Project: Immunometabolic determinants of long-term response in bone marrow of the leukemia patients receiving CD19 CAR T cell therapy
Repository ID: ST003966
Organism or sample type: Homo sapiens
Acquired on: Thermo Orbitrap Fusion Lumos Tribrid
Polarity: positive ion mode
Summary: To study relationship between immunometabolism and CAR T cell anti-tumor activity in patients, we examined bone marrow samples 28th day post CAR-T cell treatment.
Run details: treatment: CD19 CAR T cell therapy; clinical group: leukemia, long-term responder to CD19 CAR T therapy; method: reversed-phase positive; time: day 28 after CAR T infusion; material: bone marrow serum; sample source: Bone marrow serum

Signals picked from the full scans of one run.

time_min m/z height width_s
1.31 144.997 1.1e6 5
1.31 113.964 9.8e5 6
1.31 173.078 7.5e5 6
1.32 393.002 2.7e6 5
1.32 130.982 1.9e6 6
1.32 116.966 1.6e6 7
1.32 414.984 1.6e6 6
1.32 372.022 7.9e5 5
1.32 114.066 7.9e5 12
1.33 153.998 3.6e6 13
1.33 140.966 8.5e5 13
1.33 374.099 6.5e5 24
1.34 157.097 5.6e5 5
1.36 462.144 2.9e6 4
1.36 471.138 1.2e6 4
1.36 217.130 8.7e5 3
1.36 178.288 8.6e5 4
1.37 170.100 2.7e6 4
1.37 438.322 2.3e6 3
1.37 587.273 2.2e6 3
1.37 506.108 1.2e6 4
1.37 139.050 9.8e5 3
1.37 482.286 9.5e5 2
1.37 460.304 8.9e5 3
1.37 192.033 8.2e5 6
1.37 353.185 6.4e5 3
1.37 273.248 5.7e5 3
1.37 317.212 5.6e5 5
1.38 335.175 1.1e6 3
1.38 414.342 1.0e6 3
1.38 420.312 9.8e5 3
1.38 430.272 9.2e5 3
1.38 313.193 7.6e5 3
1.38 579.223 7.4e5 3
1.38 621.279 6.3e5 3
1.38 429.307 6.1e5 2
1.38 482.130 5.8e5 4
1.39 496.149 2.3e6 5
1.39 452.254 6.7e5 2
1.39 412.261 6.7e5 3
1.39 140.068 1.0e6 3
1.39 476.075 7.3e5 3
1.39 454.094 5.6e5 3
1.40 137.987 8.2e5 7
1.41 203.139 1.3e6 3
1.41 125.987 9.3e5 2
1.41 158.977 7.6e5 7
1.42 186.113 2.0e6 2
1.42 130.982 1.5e6 5
1.42 219.098 1.5e6 3
1.42 189.073 8.0e5 2
1.42 128.951 7.9e5 3
1.42 369.025 5.5e5 9
1.43 267.059 3.6e6 3
1.43 209.056 1.5e6 3
1.43 189.123 1.4e6 3
1.43 181.053 1.3e6 3
1.43 158.003 8.6e5 5
1.43 155.045 7.1e5 3
1.43 181.993 6.8e5 7
1.44 245.077 2.8e6 3
1.44 148.097 2.1e6 3
1.44 142.086 6.7e5 3
1.44 135.945 5.9e5 6
1.44 144.961 5.2e5 6
1.45 141.959 3.0e6 6
1.45 186.956 9.6e5 7
1.45 173.078 7.7e5 29
1.46 116.966 3.5e6 6
1.46 158.003 1.0e6 2
1.46 140.982 9.4e5 5
1.46 178.059 8.6e5 3
1.46 128.019 5.3e5 24
1.47 110.071 2.5e6 3
1.47 269.074 1.0e6 2
1.47 145.050 9.0e5 30
1.47 212.004 5.5e5 3
1.48 144.102 2.6e6 3
1.48 434.968 1.3e6 2
1.48 268.980 1.1e6 2
1.48 267.953 1.0e6 2
1.48 252.988 7.7e5 3
1.48 270.999 7.7e5 3
1.48 283.042 5.5e5 3
1.48 436.965 5.3e5 2
1.49 398.991 4.4e6 2
1.49 266.984 4.4e6 3
1.49 390.983 3.7e6 2
1.49 375.011 2.0e6 2
1.49 543.039 2.0e6 2
1.49 194.619 1.9e6 2
1.49 152.009 1.9e6 2
1.49 388.230 1.7e6 2
1.49 359.046 1.5e6 2
1.49 389.975 1.4e6 2
1.49 505.043 1.4e6 3
1.49 141.041 1.4e6 2
1.49 126.030 9.8e5 2
1.49 268.960 9.0e5 3
1.49 170.019 7.2e5 2
